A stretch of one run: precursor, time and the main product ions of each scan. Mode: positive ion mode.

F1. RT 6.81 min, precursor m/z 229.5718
{77.0393, 6} | {95.0483, 12} | {105.0318, 68} | {106.0339, 4} | {160.9883, 18} | {161.9786, 3} | {178.9968, 38} | {179.9989, 4} | {197.0064, 75} | {198.0095, 7} | {215.0173, 100} | {216.0176, 7}

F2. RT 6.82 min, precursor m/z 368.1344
{95.0477, 3} | {105.0313, 50} | {106.0351, 4} | {163.0717, 26} | {164.0741, 3} | {209.0180, 2} | {243.0912, 6} | {244.0980, 4} | {253.0082, 4} | {365.1259, 34} | {366.1297, 100} | {368.1355, 2}

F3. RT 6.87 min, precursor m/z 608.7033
{89.0601, 45} | {102.0672, 19} | {121.0628, 41} | {124.0800, 21} | {133.0854, 100} | {144.0755, 41} | {147.0799, 19} | {165.0888, 17} | {166.0886, 26} | {177.1107, 54} | {188.1008, 21} | {247.2027, 45} | {291.2279, 32} | {407.2017, 46} | {451.2271, 36} | {495.2527, 20} | {605.4167, 37} | {606.4207, 20}

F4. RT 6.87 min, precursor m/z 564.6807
{89.0600, 79} | {102.0670, 26} | {121.0645, 62} | {124.0797, 30} | {133.0849, 100} | {144.0748, 36} | {147.0792, 28} | {165.0899, 29} | {166.0894, 22} | {177.1100, 60} | {247.2041, 80} | {291.2290, 34} | {407.1993, 58} | {451.2273, 60} | {495.2534, 41} | {561.3902, 34} | {561.4827, 38} | {562.4836, 36}

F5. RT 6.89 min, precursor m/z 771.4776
{89.0618, 5} | {121.0670, 2} | {124.0833, 2} | {133.0874, 11} | {144.0795, 4} | {166.0926, 3} | {177.1147, 6} | {188.1058, 2} | {247.2085, 8} | {291.2350, 7} | {407.2089, 3} | {451.2345, 3} | {495.2621, 3} | {768.4598, 9} | {768.9671, 9} | {769.4793, 5} | {769.9749, 2} | {771.4694, 100}

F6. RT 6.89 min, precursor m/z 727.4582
{89.0619, 44} | {102.0694, 18} | {121.0669, 28} | {124.0828, 23} | {133.0878, 100} | {144.0783, 31} | {155.1010, 17} | {165.0928, 21} | {166.0926, 28} | {177.1144, 58} | {247.2086, 61} | {291.2356, 49} | {407.2099, 21} | {451.2345, 24} | {495.2612, 15} | {724.4337, 79} | {724.9373, 59} | {725.4391, 31}

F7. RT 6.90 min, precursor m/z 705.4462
{89.0615, 2} | {133.0874, 5} | {163.0775, 3} | {177.1144, 3} | {247.2086, 3} | {291.2355, 3} | {365.1407, 100} | {366.1441, 20} | {702.4213, 5} | {702.9230, 4}

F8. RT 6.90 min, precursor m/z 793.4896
{89.0620, 5} | {133.0877, 12} | {144.0781, 4} | {147.0818, 2} | {166.0915, 4} | {177.1141, 6} | {188.1054, 3} | {210.1186, 3} | {221.1409, 2} | {247.2093, 7} | {291.2355, 7} | {407.2097, 3} | {451.2351, 3} | {495.2624, 3} | {790.4730, 7} | {790.9824, 10} | {791.4925, 6} | {793.4835, 100}

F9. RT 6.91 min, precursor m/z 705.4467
{89.0624, 4} | {121.0676, 3} | {133.0893, 10} | {144.0806, 3} | {165.0955, 2} | {166.0945, 2} | {177.1167, 5} | {247.2109, 7} | {291.2384, 5} | {365.1440, 71} | {366.1477, 13} | {407.2138, 2} | {451.2398, 2} | {495.2692, 2} | {702.4286, 9} | {702.9325, 7} | {703.4305, 3} | {705.4362, 100}

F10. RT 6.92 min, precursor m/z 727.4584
{89.0630, 3} | {121.0681, 2} | {133.0891, 9} | {144.0805, 4} | {165.0941, 2} | {166.0936, 2} | {177.1160, 5} | {188.1078, 2} | {247.2109, 6} | {248.2146, 2} | {291.2385, 5} | {407.2121, 2} | {451.2409, 2} | {495.2657, 2} | {724.4403, 8} | {724.9465, 7} | {725.4503, 4} | {727.4500, 100}

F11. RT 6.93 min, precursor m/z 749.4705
{89.0624, 4} | {121.0679, 2} | {124.0838, 2} | {133.0889, 11} | {144.0801, 4} | {165.0948, 2} | {166.0944, 4} | {177.1160, 5} | {188.1071, 2} | {221.1430, 2} | {247.2109, 7} | {291.2380, 6} | {407.2134, 2} | {451.2397, 3} | {746.4518, 8} | {746.9615, 7} | {747.4710, 4} | {749.4636, 100}

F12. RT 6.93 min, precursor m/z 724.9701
{89.0622, 39} | {102.0701, 13} | {121.0671, 23} | {124.0839, 18} | {133.0889, 100} | {144.0800, 28} | {147.0845, 13} | {165.0942, 19} | {166.0938, 20} | {177.1159, 45} | {188.1078, 18} | {247.2107, 64} | {248.2143, 12} | {291.2383, 51} | {292.2410, 12} | {407.2108, 18} | {451.2399, 24} | {495.2676, 14}

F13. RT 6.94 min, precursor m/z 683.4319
{89.0631, 4} | {121.0685, 3} | {133.0895, 8} | {144.0804, 3} | {147.0838, 2} | {165.0962, 2} | {166.0944, 2} | {177.1169, 4} | {247.2119, 6} | {291.2397, 4} | {365.1464, 2} | {366.1487, 2} | {407.2140, 2} | {451.2412, 2} | {680.4159, 9} | {680.9175, 7} | {681.4214, 4} | {683.4257, 100}

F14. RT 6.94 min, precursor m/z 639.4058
{89.0627, 3} | {102.0705, 2} | {121.0683, 3} | {124.0841, 2} | {133.0896, 8} | {144.0804, 2} | {165.0947, 2} | {166.0958, 2} | {177.1174, 3} | {247.2123, 5} | {291.2393, 3} | {407.2146, 2} | {451.2414, 2} | {495.2702, 1} | {636.3885, 11} | {636.8907, 8} | {637.3910, 4} | {639.3981, 100}

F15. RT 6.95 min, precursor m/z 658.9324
{89.0630, 45} | {102.0715, 13} | {121.0682, 33} | {124.0838, 18} | {133.0892, 100} | {144.0809, 36} | {147.0850, 19} | {155.1032, 14} | {165.0934, 27} | {166.0946, 26} | {177.1171, 54} | {188.1084, 16} | {221.1442, 22} | {247.2121, 78} | {291.2397, 55} | {407.2150, 26} | {451.2431, 30} | {495.2687, 19}

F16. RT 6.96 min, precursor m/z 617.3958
{89.0630, 30} | {121.0683, 31} | {124.0839, 13} | {133.0897, 55} | {144.0803, 13} | {165.0954, 15} | {177.1163, 23} | {247.2123, 39} | {291.2384, 21} | {407.2137, 15} | {451.2387, 17} | {477.9995, 22} | {540.0204, 45} | {558.0304, 16} | {614.3759, 100} | {614.8771, 71} | {615.3768, 30} | {615.8793, 12}

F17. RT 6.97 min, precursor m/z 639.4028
{89.0628, 4} | {121.0680, 4} | {124.0845, 2} | {133.0897, 7} | {144.0806, 2} | {147.0829, 1} | {165.0957, 1} | {166.0947, 1} | {177.1171, 3} | {247.2118, 6} | {291.2392, 3} | {407.2147, 2} | {451.2397, 2} | {495.2681, 2} | {636.3880, 11} | {636.8895, 8} | {637.3929, 4} | {639.3979, 100}

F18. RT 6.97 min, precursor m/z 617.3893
{89.0630, 3} | {121.0680, 3} | {124.0847, 2} | {133.0898, 6} | {144.0805, 2} | {147.0839, 2} | {177.1163, 3} | {247.2120, 4} | {291.2382, 3} | {407.2150, 2} | {451.2427, 2} | {477.9995, 2} | {540.0188, 5} | {558.0315, 2} | {614.3759, 12} | {614.8770, 9} | {615.3765, 4} | {617.3841, 100}

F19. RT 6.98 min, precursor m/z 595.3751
{89.0628, 3} | {121.0679, 4} | {124.0842, 2} | {133.0896, 6} | {144.0798, 1} | {147.0846, 1} | {165.0938, 2} | {166.0950, 2} | {177.1170, 3} | {247.2125, 5} | {291.2388, 2} | {407.2155, 2} | {451.2427, 2} | {495.2689, 2} | {592.3619, 11} | {592.8654, 7} | {593.3626, 5} | {595.3704, 100}

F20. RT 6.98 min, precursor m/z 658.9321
{89.0629, 31} | {102.0703, 22} | {121.0675, 27} | {124.0854, 13} | {133.0899, 100} | {144.0811, 29} | {147.0841, 15} | {165.0962, 16} | {166.0942, 20} | {177.1169, 44} | {188.1081, 13} | {221.1446, 14} | {247.2115, 65} | {291.2388, 40} | {365.1445, 21} | {407.2154, 20} | {451.2418, 25} | {495.2670, 18}

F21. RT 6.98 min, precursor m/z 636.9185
{89.0627, 48} | {102.0697, 13} | {121.0676, 33} | {124.0842, 13} | {133.0894, 100} | {144.0802, 22} | {147.0838, 23} | {149.0993, 17} | {165.0954, 22} | {166.0950, 27} | {177.1160, 52} | {188.1091, 11} | {247.2112, 75} | {248.2154, 16} | {291.2388, 40} | {407.2135, 31} | {451.2430, 25} | {495.2665, 20}

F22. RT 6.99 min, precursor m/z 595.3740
{89.0632, 4} | {102.0715, 1} | {121.0686, 3} | {133.0895, 6} | {144.0801, 2} | {147.0837, 2} | {165.0952, 2} | {177.1165, 4} | {247.2111, 5} | {291.2386, 3} | {407.2158, 2} | {451.2415, 2} | {495.2668, 2} | {592.3608, 11} | {592.8648, 8} | {593.3657, 5} | {593.6943, 1} | {595.3708, 100}

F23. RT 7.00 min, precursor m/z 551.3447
{89.0626, 3} | {121.0675, 4} | {133.0899, 6} | {144.0798, 1} | {147.0851, 2} | {165.0974, 1} | {166.0946, 1} | {177.1163, 2} | {247.2116, 5} | {291.2402, 2} | {407.2159, 3} | {451.2408, 2} | {495.2682, 3} | {548.3359, 12} | {548.8368, 9} | {549.3324, 9} | {549.6619, 4} | {551.3431, 100}

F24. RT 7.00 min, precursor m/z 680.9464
{89.0628, 17} | {121.0675, 10} | {124.0844, 7} | {133.0896, 39} | {144.0804, 12} | {147.0843, 6} | {165.0950, 6} | {166.0950, 13} | {177.1173, 19} | {247.2112, 25} | {291.2395, 24} | {337.1135, 34} | {338.1150, 7} | {365.1455, 100} | {366.1498, 18} | {407.2149, 10} | {451.2444, 10} | {495.2703, 7}

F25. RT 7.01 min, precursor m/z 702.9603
{89.0632, 46} | {102.0702, 14} | {121.0685, 23} | {133.0893, 100} | {144.0803, 40} | {147.0847, 15} | {165.0957, 20} | {166.0954, 28} | {177.1168, 59} | {188.1071, 19} | {221.1447, 20} | {247.2114, 65} | {291.2395, 60} | {292.2424, 15} | {365.1440, 98} | {407.2138, 25} | {451.2436, 26} | {495.2686, 16}

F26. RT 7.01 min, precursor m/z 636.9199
{89.0633, 74} | {102.0700, 26} | {121.0686, 51} | {124.0843, 17} | {133.0896, 100} | {144.0803, 47} | {147.0842, 37} | {149.0991, 18} | {165.0942, 32} | {166.0944, 41} | {177.1164, 71} | {188.1090, 21} | {221.1444, 19} | {247.2118, 87} | {291.2400, 64} | {407.2145, 36} | {451.2399, 41} | {495.2708, 26}

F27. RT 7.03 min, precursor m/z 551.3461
{89.0620, 3} | {102.0718, 1} | {121.0676, 5} | {133.0893, 5} | {144.0819, 2} | {147.0833, 2} | {165.0950, 1} | {177.1179, 3} | {247.2118, 4} | {291.2399, 2} | {407.2153, 2} | {451.2428, 3} | {495.2617, 2} | {548.3373, 11} | {548.8392, 8} | {549.3354, 6} | {549.6666, 3} | {551.3447, 100}

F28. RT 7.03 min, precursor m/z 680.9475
{89.0629, 14} | {121.0676, 10} | {133.0895, 28} | {144.0810, 11} | {165.0948, 7} | {166.0943, 9} | {177.1170, 18} | {188.1093, 5} | {247.2111, 21} | {291.2392, 14} | {337.1126, 49} | {338.1180, 10} | {365.1456, 100} | {366.1490, 19} | {407.2125, 8} | {451.2386, 6} | {495.2696, 7} | {677.4521, 5}

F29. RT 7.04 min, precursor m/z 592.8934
{89.0631, 47} | {121.0688, 47} | {124.0859, 20} | {133.0892, 100} | {144.0805, 33} | {147.0835, 30} | {149.1001, 18} | {165.0949, 20} | {166.0950, 24} | {177.1161, 47} | {188.1088, 23} | {221.1446, 19} | {247.2125, 79} | {248.2175, 17} | {291.2383, 53} | {407.2161, 27} | {451.2440, 34} | {495.2683, 29}

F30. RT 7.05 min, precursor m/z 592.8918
{89.0635, 55} | {121.0682, 41} | {133.0897, 100} | {135.0847, 14} | {144.0811, 37} | {147.0842, 24} | {149.0998, 17} | {165.0948, 23} | {166.0962, 17} | {177.1173, 49} | {247.2125, 71} | {248.2147, 14} | {291.2373, 45} | {407.2106, 21} | {451.2421, 30} | {495.2701, 22} | {589.4092, 21} | {590.4150, 16}

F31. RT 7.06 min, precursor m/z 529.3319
{89.0638, 4} | {121.0682, 5} | {133.0891, 7} | {147.0842, 2} | {165.0932, 2} | {166.0956, 2} | {177.1190, 3} | {233.0800, 3} | {247.2110, 5} | {291.2390, 2} | {407.2157, 3} | {451.2415, 3} | {526.3218, 16} | {526.6530, 2} | {526.8253, 9} | {526.9907, 2} | {527.3270, 8} | {529.3301, 100}

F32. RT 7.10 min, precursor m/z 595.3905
{89.0637, 2} | {102.0705, 1} | {121.0675, 2} | {124.0843, 1} | {133.0894, 3} | {144.0811, 1} | {149.0658, 1} | {163.0812, 1} | {166.0957, 1} | {177.1166, 2} | {247.2135, 1} | {248.2168, 1} | {291.2394, 1} | {451.2434, 1} | {592.3602, 3} | {592.8691, 2} | {593.3735, 2} | {595.3919, 100}

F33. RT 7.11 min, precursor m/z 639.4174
{89.0627, 2} | {121.0664, 1} | {124.0860, 1} | {133.0906, 4} | {144.0819, 2} | {166.0958, 2} | {177.1161, 2} | {247.2117, 2} | {291.2397, 1} | {337.1092, 1} | {407.2145, 1} | {451.2409, 1} | {495.2728, 1} | {636.3909, 3} | {636.4626, 1} | {636.8918, 3} | {637.4008, 2} | {639.4178, 100}

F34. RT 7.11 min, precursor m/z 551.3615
{89.0630, 2} | {121.0681, 2} | {133.0905, 3} | {144.0817, 1} | {165.0971, 1} | {177.1165, 1} | {221.1455, 1} | {247.2138, 1} | {407.2126, 1} | {425.2269, 1} | {451.2434, 1} | {465.2614, 1} | {495.2650, 1} | {548.3387, 3} | {548.3881, 1} | {548.8399, 2} | {549.3484, 2} | {551.3680, 100}

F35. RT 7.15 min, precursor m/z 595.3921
{89.0639, 3} | {105.0369, 1} | {121.0690, 1} | {133.0892, 5} | {135.0852, 1} | {149.0641, 5} | {163.0792, 5} | {166.0960, 1} | {177.1171, 2} | {247.2100, 1} | {261.2256, 1} | {385.1830, 1} | {407.2238, 1} | {592.3672, 3} | {592.4209, 1} | {592.8707, 2} | {593.3742, 4} | {595.3947, 100}

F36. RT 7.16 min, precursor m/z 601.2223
{89.0631, 2} | {133.0902, 3} | {149.0629, 1} | {163.0812, 1} | {177.1178, 1} | {233.0850, 18} | {234.0873, 2} | {261.1178, 2} | {261.2268, 2} | {365.1466, 4} | {381.1053, 22} | {382.1099, 4} | {421.1378, 1} | {451.2423, 1} | {479.1806, 7} | {480.1844, 2} | {599.3677, 3} | {601.2215, 100}

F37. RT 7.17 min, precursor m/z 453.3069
{73.0316, 4} | {89.0635, 8} | {133.0897, 4} | {177.1145, 4} | {233.0779, 3} | {251.0654, 4} | {251.0833, 5} | {277.1038, 3} | {428.2789, 3} | {428.7961, 5} | {433.2077, 6} | {450.2952, 35} | {450.7968, 21} | {451.2137, 3} | {451.2715, 5} | {451.3084, 6} | {453.3055, 100}

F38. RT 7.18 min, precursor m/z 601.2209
{89.0622, 2} | {133.0899, 3} | {144.0805, 1} | {163.0781, 1} | {177.1186, 1} | {233.0843, 19} | {234.0875, 2} | {261.1181, 2} | {261.2253, 1} | {365.1459, 3} | {381.1055, 22} | {382.1077, 4} | {421.1379, 1} | {479.1810, 14} | {480.1823, 3} | {598.4083, 1} | {599.3693, 2} | {601.2198, 100}

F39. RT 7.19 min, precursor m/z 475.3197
{85.1029, 2} | {89.0623, 5} | {133.0907, 4} | {149.0597, 2} | {177.1194, 2} | {205.0963, 2} | {251.0896, 2} | {411.1366, 1} | {431.1631, 1} | {433.2076, 2} | {449.1783, 4} | {451.2154, 2} | {472.1916, 2} | {472.3085, 20} | {472.8134, 15} | {473.3581, 57} | {473.8132, 1} | {475.3199, 100}

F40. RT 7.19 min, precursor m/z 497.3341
{89.0635, 4} | {133.0894, 8} | {144.0832, 1} | {175.1014, 1} | {177.1170, 3} | {233.0768, 1} | {251.0885, 2} | {261.1180, 2} | {333.1860, 1} | {415.1944, 3} | {433.2085, 6} | {451.2231, 2} | {481.2801, 1} | {494.3264, 12} | {494.8242, 13} | {495.3328, 5} | {495.8246, 2} | {497.3333, 100}

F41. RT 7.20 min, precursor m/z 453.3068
{89.0631, 8} | {102.0711, 2} | {133.0881, 11} | {177.1163, 3} | {233.0754, 3} | {241.2244, 2} | {251.0876, 5} | {277.1082, 4} | {333.1979, 3} | {365.1544, 3} | {428.2815, 4} | {428.7966, 2} | {433.1930, 2} | {450.2971, 37} | {450.7972, 29} | {451.3037, 8} | {451.8054, 2} | {453.3041, 100}

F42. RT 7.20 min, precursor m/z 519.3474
{89.0633, 3} | {133.0897, 5} | {144.0816, 1} | {166.0955, 1} | {177.1182, 2} | {188.1078, 1} | {289.1698, 1} | {333.1959, 2} | {449.1748, 2} | {450.1741, 1} | {451.1805, 1} | {454.1881, 1} | {472.1895, 1} | {474.1911, 2} | {516.3383, 11} | {516.8434, 8} | {517.3862, 38} | {519.3469, 100}

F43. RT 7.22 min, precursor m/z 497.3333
{71.0886, 1} | {85.1034, 1} | {89.0635, 4} | {133.0897, 6} | {144.0798, 1} | {177.1129, 1} | {261.1133, 1} | {277.0994, 1} | {289.1652, 1} | {333.1989, 1} | {415.1914, 2} | {419.2346, 1} | {433.2052, 5} | {451.2142, 4} | {494.3267, 11} | {494.8243, 10} | {495.3290, 5} | {497.3318, 100}

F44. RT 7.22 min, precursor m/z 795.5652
{133.0908, 1} | {792.4889, 1} | {793.5010, 1} | {793.5492, 2} | {795.5649, 100}

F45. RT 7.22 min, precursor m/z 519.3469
{89.0626, 5} | {102.0709, 1} | {133.0903, 4} | {144.0826, 2} | {177.1167, 2} | {207.0576, 1} | {449.1761, 3} | {450.1864, 1} | {451.1684, 2} | {454.1891, 1} | {472.1962, 1} | {474.1926, 2} | {494.3203, 1} | {516.3361, 7} | {516.3828, 2} | {516.8399, 7} | {517.3859, 28} | {519.3450, 100}

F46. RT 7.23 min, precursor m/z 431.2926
{89.0630, 21} | {133.0914, 17} | {177.1149, 4} | {207.0567, 6} | {233.0726, 6} | {241.2187, 4} | {251.0826, 6} | {277.0990, 7} | {403.2119, 4} | {406.2672, 12} | {428.2819, 71} | {428.7843, 58} | {429.3281, 92} | {429.7888, 7} | {431.2901, 100}

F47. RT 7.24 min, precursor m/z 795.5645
{133.0888, 1} | {792.6145, 1} | {793.5475, 1} | {795.5651, 100}

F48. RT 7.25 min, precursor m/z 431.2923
{85.1049, 4} | {89.0630, 13} | {102.0735, 4} | {133.0886, 15} | {174.0766, 4} | {177.1147, 5} | {207.0596, 7} | {215.0290, 6} | {233.0768, 7} | {251.0869, 12} | {406.2717, 7} | {406.7711, 7} | {428.2284, 4} | {428.2825, 94} | {428.7839, 66} | {429.3313, 90} | {429.7851, 7} | {431.2922, 100}

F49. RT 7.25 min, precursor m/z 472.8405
{89.0645, 80} | {117.0967, 26} | {133.0879, 100} | {144.0805, 28} | {154.0900, 25} | {177.1154, 34} | {207.0612, 38} | {240.1146, 20} | {251.0857, 34} | {252.0897, 22} | {261.1189, 32} | {277.1012, 34} | {289.1683, 23} | {419.2379, 27} | {450.2956, 36} | {471.3075, 32}

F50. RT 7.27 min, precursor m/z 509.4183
{71.0876, 6} | {85.1043, 5} | {89.0637, 28} | {97.1069, 7} | {133.0900, 39} | {144.0796, 4} | {177.1166, 14} | {221.1436, 5} | {277.1073, 4} | {289.1685, 4} | {333.2008, 11} | {375.2104, 7} | {377.2207, 8} | {415.1924, 9} | {433.2040, 7} | {451.2184, 7} | {507.3424, 100} | {507.8147, 5}

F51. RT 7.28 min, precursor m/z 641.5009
{71.0896, 9} | {85.1043, 11} | {89.0637, 69} | {113.1348, 7} | {117.0913, 8} | {125.1360, 7} | {127.1509, 8} | {133.0893, 100} | {177.1160, 43} | {178.1187, 6} | {183.2163, 14} | {221.1471, 7} | {227.2418, 7} | {384.2560, 8} | {415.2648, 6} | {459.2922, 6} | {472.3119, 8} | {639.4234, 55}

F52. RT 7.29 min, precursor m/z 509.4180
{71.0882, 7} | {85.1045, 11} | {89.0630, 56} | {111.1195, 7} | {133.0899, 65} | {134.0940, 9} | {144.0813, 6} | {177.1166, 37} | {221.1465, 7} | {289.1713, 9} | {327.2110, 6} | {333.1958, 10} | {375.2074, 6} | {377.2236, 8} | {415.1888, 7} | {419.2414, 6} | {433.2082, 11} | {507.3417, 100}

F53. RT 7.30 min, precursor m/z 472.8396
{73.0325, 23} | {80.0560, 21} | {85.1048, 20} | {87.0455, 20} | {89.0628, 88} | {102.0720, 24} | {133.0881, 100} | {177.1170, 67} | {218.1057, 23} | {251.0890, 42} | {277.1003, 18} | {318.2115, 30} | {321.1285, 18} | {333.1939, 28} | {428.2774, 20} | {450.2938, 58} | {450.7998, 25} | {470.2979, 20}

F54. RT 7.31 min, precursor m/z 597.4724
{85.1044, 16} | {89.0628, 60} | {117.0935, 5} | {127.1511, 5} | {133.0900, 100} | {134.0929, 7} | {149.0644, 5} | {177.1178, 50} | {183.2179, 7} | {221.1432, 6} | {233.0857, 7} | {381.1106, 5} | {415.2624, 7} | {428.2776, 10} | {428.7890, 6} | {594.3935, 5} | {595.3934, 27} | {595.8795, 6}

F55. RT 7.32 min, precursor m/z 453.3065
{87.0465, 2} | {89.0628, 10} | {102.0705, 3} | {124.0846, 4} | {133.0896, 12} | {177.1167, 3} | {207.0601, 2} | {233.0764, 3} | {251.0862, 3} | {277.1056, 4} | {296.1997, 2} | {428.2827, 3} | {428.7866, 3} | {450.2962, 56} | {450.7982, 41} | {451.2968, 13} | {451.8005, 5} | {453.3060, 100}

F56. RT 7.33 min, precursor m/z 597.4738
{71.0882, 7} | {85.1049, 11} | {87.0480, 6} | {89.0629, 49} | {111.1203, 6} | {113.1350, 10} | {117.0916, 6} | {133.0897, 100} | {134.0917, 7} | {177.1167, 45} | {183.2162, 10} | {221.1419, 8} | {340.2274, 6} | {371.2384, 6} | {415.2632, 7} | {428.2851, 11} | {553.4470, 6} | {595.3950, 22}

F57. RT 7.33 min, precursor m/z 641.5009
{71.0878, 4} | {85.1050, 12} | {89.0629, 54} | {111.1195, 6} | {113.1348, 11} | {117.0936, 6} | {127.1517, 7} | {133.0894, 100} | {177.1171, 32} | {183.2166, 8} | {221.1453, 9} | {315.3008, 6} | {406.2721, 4} | {459.2888, 4} | {472.3105, 7} | {638.3958, 6} | {638.4322, 6} | {639.4146, 17}

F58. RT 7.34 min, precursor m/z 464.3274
{71.0891, 11} | {85.1051, 29} | {89.0631, 64} | {133.0900, 100} | {177.1183, 37} | {283.1838, 10} | {289.1708, 13} | {331.1801, 9} | {333.1995, 16} | {415.1941, 38} | {416.1964, 10} | {417.2007, 11} | {433.2056, 39} | {434.2055, 10} | {439.2763, 9} | {451.2209, 14} | {461.2986, 10} | {464.3205, 11}

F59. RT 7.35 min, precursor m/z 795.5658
{133.0905, 1} | {795.5651, 100}

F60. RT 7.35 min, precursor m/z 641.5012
{85.1047, 17} | {87.0474, 9} | {89.0629, 51} | {113.1352, 7} | {117.0939, 9} | {127.1521, 8} | {133.0895, 100} | {134.0942, 6} | {177.1171, 39} | {183.2168, 16} | {221.1426, 7} | {265.1742, 7} | {325.2088, 13} | {337.1124, 10} | {362.2426, 8} | {384.2602, 7} | {472.3099, 5} | {639.3970, 11}

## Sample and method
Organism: Homo sapiens
Instrument: maXis
Preparation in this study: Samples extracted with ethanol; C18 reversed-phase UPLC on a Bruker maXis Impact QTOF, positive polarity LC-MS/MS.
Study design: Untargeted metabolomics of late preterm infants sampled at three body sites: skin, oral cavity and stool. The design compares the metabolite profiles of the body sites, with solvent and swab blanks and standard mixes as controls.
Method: C18 RP-UPLC maXis Impact positive mode
Material: skin swab
Clinical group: healthy late preterm infant
Tags: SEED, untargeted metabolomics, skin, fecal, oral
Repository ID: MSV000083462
